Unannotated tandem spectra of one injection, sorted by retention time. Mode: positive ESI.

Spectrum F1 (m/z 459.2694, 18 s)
59.0535 → 7
87.0464 → 10
89.0623 → 14
103.0395 → 36
103.0790 → 6
131.0701 → 6
133.0858 → 17
147.0643 → 9
177.1104 → 12
191.0912 → 13
207.1240 → 5
235.1168 → 15
251.1467 → 7
279.1448 → 8
323.1711 → 11
324.6991 → 5
411.2268 → 7
427.7540 → 8
450.7584 → 32
453.2680 → 9
454.7756 → 5
459.2725 → 100

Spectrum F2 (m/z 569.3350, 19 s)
87.0454 → 3
89.0609 → 7
103.0395 → 9
131.0704 → 2
133.0857 → 15
147.0645 → 4
175.0952 → 2
177.1115 → 7
191.0903 → 3
207.1220 → 1
221.1389 → 2
235.1172 → 3
265.1642 → 1
279.1453 → 2
323.1709 → 1
367.1963 → 2
542.3335 → 2
552.3088 → 2
560.8210 → 25
564.3594 → 1
564.8442 → 2
569.3360 → 100

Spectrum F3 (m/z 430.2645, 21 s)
59.0522 → 5
73.0310 → 6
87.0452 → 9
89.0610 → 34
103.0403 → 29
124.0807 → 4
131.0703 → 6
133.0854 → 51
147.0648 → 7
155.0988 → 6
177.1114 → 25
191.0913 → 6
199.1254 → 6
221.1383 → 14
235.1174 → 6
265.1645 → 7
309.1906 → 5
397.2475 → 5
413.2395 → 26
421.7519 → 96
424.2534 → 5
430.2662 → 100

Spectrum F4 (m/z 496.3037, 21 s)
87.0444 → 5
89.0611 → 21
103.0404 → 12
133.0859 → 25
147.0647 → 3
155.0984 → 3
175.0990 → 3
177.1124 → 16
191.0950 → 3
221.1388 → 7
235.1142 → 5
243.1537 → 3
279.1445 → 3
294.1700 → 3
323.1744 → 3
438.2440 → 3
479.2791 → 11
487.5575 → 4
487.7911 → 50
491.8146 → 6
494.7225 → 4
496.3043 → 100

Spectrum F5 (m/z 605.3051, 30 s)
89.0619 → 1
133.0853 → 1
195.0354 → 1
217.0176 → 11
219.1497 → 1
410.1602 → 1
411.0469 → 9
411.1743 → 3
411.2413 → 1
527.1931 → 1
545.0610 → 1
545.1179 → 1
545.1499 → 1
545.2160 → 3
545.3123 → 1
561.2433 → 1
587.0457 → 1
587.1987 → 1
587.2923 → 1
588.3287 → 1
603.3938 → 1
605.3066 → 100

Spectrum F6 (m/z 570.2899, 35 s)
116.9686 → 12
134.9790 → 2
195.0360 → 100
376.2612 → 3
570.2888 → 63

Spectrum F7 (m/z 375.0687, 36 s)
187.1088 → 29
195.0336 → 6
202.0296 → 6
217.0163 → 19
232.9797 → 29
256.9652 → 20
292.9976 → 22
293.0301 → 15
302.1841 → 44
314.9876 → 100
316.1264 → 45
357.1768 → 8

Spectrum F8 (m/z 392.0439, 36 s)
197.0353 → 4
207.1320 → 6
211.0657 → 4
235.1180 → 4
302.1821 → 10
351.1799 → 8
376.2613 → 100
376.2845 → 9

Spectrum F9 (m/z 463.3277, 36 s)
88.0775 → 11
116.9693 → 3
195.0364 → 24
302.1948 → 4
376.2618 → 100
403.2480 → 5
463.3251 → 92

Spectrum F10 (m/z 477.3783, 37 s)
101.1083 → 5
102.0892 → 2
102.1298 → 35
133.0857 → 2
133.1017 → 1
177.1327 → 1
283.2134 → 2
292.2193 → 2
301.1493 → 3
376.2645 → 62
378.2641 → 5
460.2815 → 8
477.3827 → 100

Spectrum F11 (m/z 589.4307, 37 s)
154.1231 → 21
154.1361 → 8
155.1059 → 6
170.1440 → 3
195.0365 → 19
196.1673 → 6
201.0493 → 9
213.1900 → 9
214.1168 → 11
214.1558 → 19
214.1815 → 94
214.2007 → 18
376.2606 → 100
376.2927 → 13
377.2239 → 20
378.2655 → 3
395.0694 → 14
395.0801 → 10
529.2050 → 27
529.2488 → 9
589.4390 → 53

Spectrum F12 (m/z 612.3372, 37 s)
116.9687 → 6
133.0865 → 3
193.0496 → 2
195.0359 → 36
233.1858 → 3
235.1353 → 3
237.0827 → 100
277.2200 → 5
357.0688 → 2
376.2699 → 3
377.2646 → 3
385.0882 → 2
415.2559 → 2
491.9848 → 2
515.3561 → 4
532.3884 → 8
577.1254 → 3
577.1414 → 3
595.3337 → 3
603.8843 → 4
612.3332 → 35

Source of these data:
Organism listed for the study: Homo sapiens/Rattus norvegicus
Sample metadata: method: QTOF positive mode
Title: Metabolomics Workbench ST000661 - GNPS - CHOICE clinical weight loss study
